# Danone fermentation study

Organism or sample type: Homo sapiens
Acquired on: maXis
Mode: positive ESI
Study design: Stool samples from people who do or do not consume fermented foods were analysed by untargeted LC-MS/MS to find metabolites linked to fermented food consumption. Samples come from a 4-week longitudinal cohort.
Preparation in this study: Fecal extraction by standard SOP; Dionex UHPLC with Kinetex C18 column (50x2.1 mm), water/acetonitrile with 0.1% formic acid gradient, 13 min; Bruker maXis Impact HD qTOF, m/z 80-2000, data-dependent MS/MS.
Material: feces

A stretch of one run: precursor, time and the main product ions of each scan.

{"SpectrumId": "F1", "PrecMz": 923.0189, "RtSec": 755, "peaks": [[923.017, 100], [789.986, 68], [677.980, 52], [565.964, 19], [321.929, 14], [245.939, 10], [790.997, 10], [657.969, 9], [250.913, 9], [247.930, 9], [317.943, 7], [453.951, 7], [339.945, 7], [678.975, 7], [655.972, 6], [230.925, 6], [431.954, 6], [433.942, 6]]}

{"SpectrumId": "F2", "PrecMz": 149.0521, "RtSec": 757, "peaks": [[105.033, 100], [135.089, 14], [88.914, 13], [122.021, 10], [130.007, 8], [88.956, 8], [104.008, 6], [124.981, 5], [140.944, 5]]}

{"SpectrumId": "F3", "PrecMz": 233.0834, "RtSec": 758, "peaks": [[105.035, 100], [215.030, 78], [125.087, 33], [162.963, 31], [223.983, 31], [209.063, 29], [161.987, 28], [218.071, 28], [212.945, 26], [192.963, 25], [154.991, 24], [178.998, 24], [181.011, 21]]}

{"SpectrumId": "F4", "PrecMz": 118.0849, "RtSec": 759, "peaks": [[118.087, 100], [94.948, 7], [100.113, 5], [114.960, 4]]}

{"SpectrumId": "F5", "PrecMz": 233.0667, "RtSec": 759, "peaks": [[105.034, 100], [215.026, 81], [179.022, 79], [187.953, 75], [218.957, 62], [165.050, 52], [170.974, 52], [217.088, 52], [175.109, 44], [102.971, 38], [150.977, 38], [180.009, 37], [197.014, 37], [149.940, 31]]}

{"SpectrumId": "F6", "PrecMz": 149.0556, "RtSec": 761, "peaks": [[149.059, 100], [105.033, 27], [104.008, 5], [135.104, 4], [106.033, 4], [90.904, 2]]}

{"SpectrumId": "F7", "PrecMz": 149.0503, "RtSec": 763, "peaks": [[105.034, 100], [135.104, 19], [95.036, 15], [106.871, 14], [81.044, 14], [89.057, 12], [97.009, 11], [80.990, 9], [135.078, 8]]}

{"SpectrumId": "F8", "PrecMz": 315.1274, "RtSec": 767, "peaks": [[149.060, 100], [105.034, 11], [150.063, 10]]}

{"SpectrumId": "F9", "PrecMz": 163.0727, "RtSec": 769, "peaks": [[163.076, 100], [83.015, 15], [105.036, 10], [102.969, 7], [116.973, 6], [139.982, 6], [159.980, 6]]}

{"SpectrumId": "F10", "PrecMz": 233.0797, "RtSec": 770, "peaks": [[233.080, 100], [105.034, 12], [215.022, 8], [209.063, 7], [197.013, 5], [218.065, 5], [210.117, 4], [194.972, 4], [211.941, 4], [205.152, 3], [226.954, 3], [149.942, 3], [194.914, 2], [215.130, 2], [188.925, 2], [207.930, 2], [208.973, 2]]}

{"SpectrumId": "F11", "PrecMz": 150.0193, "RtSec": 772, "peaks": [[105.034, 100], [135.110, 25], [99.006, 17], [142.017, 15], [106.036, 13], [121.031, 11], [130.058, 10], [112.956, 9], [126.970, 9]]}

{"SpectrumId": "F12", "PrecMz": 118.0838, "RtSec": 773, "peaks": [[118.087, 100], [91.052, 9], [76.934, 7]]}

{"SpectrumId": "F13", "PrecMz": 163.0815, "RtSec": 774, "peaks": [[105.033, 100], [144.044, 41], [139.983, 23], [136.957, 22], [117.979, 20], [143.994, 16], [156.018, 15], [104.998, 12], [160.075, 11]]}

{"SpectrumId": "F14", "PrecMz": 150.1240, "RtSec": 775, "peaks": [[105.034, 100], [135.105, 38], [95.050, 33], [134.082, 15], [110.012, 13], [122.017, 13], [139.063, 13], [79.056, 12], [140.957, 11], [113.968, 9], [146.033, 8], [131.997, 8], [136.106, 8]]}

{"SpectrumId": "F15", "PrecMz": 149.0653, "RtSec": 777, "peaks": [[105.033, 100], [137.180, 13], [88.956, 11], [110.007, 7], [134.097, 6], [132.000, 6], [106.038, 6], [130.006, 6], [100.013, 5], [135.102, 5], [147.085, 5], [102.090, 4]]}

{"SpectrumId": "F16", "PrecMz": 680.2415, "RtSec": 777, "peaks": [[365.135, 100], [337.107, 37], [366.141, 17], [367.145, 8], [296.727, 6], [337.056, 6], [338.109, 6], [350.975, 6], [598.742, 5], [490.886, 5], [501.430, 5], [274.957, 4], [339.151, 4], [576.169, 4], [541.869, 3], [149.946, 3], [243.092, 3], [521.637, 3]]}

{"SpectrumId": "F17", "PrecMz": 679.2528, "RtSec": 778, "peaks": [[365.136, 100], [337.105, 56], [366.139, 40], [338.111, 16], [367.137, 12], [365.180, 6], [625.335, 6], [175.069, 6], [388.842, 5], [551.846, 5], [610.965, 5], [164.079, 4], [308.906, 4], [241.007, 4], [505.260, 4], [365.781, 4], [432.347, 4], [434.725, 4]]}

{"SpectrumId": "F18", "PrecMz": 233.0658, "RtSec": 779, "peaks": [[209.065, 100], [215.027, 90], [105.028, 82], [222.929, 46], [210.062, 43], [218.069, 40], [229.931, 33], [197.092, 32], [84.962, 29], [161.995, 26], [197.011, 26], [141.982, 25], [231.088, 21]]}

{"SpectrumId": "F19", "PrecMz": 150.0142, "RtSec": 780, "peaks": [[105.033, 100], [150.013, 68], [135.104, 46], [106.036, 36], [77.042, 28], [132.011, 21], [122.019, 19], [122.963, 17], [105.013, 17], [120.079, 15]]}

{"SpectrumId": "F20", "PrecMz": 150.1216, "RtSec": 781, "peaks": [[105.035, 100], [135.107, 91], [77.041, 45], [140.957, 31], [132.006, 29], [131.932, 19], [136.992, 17], [122.020, 16]]}
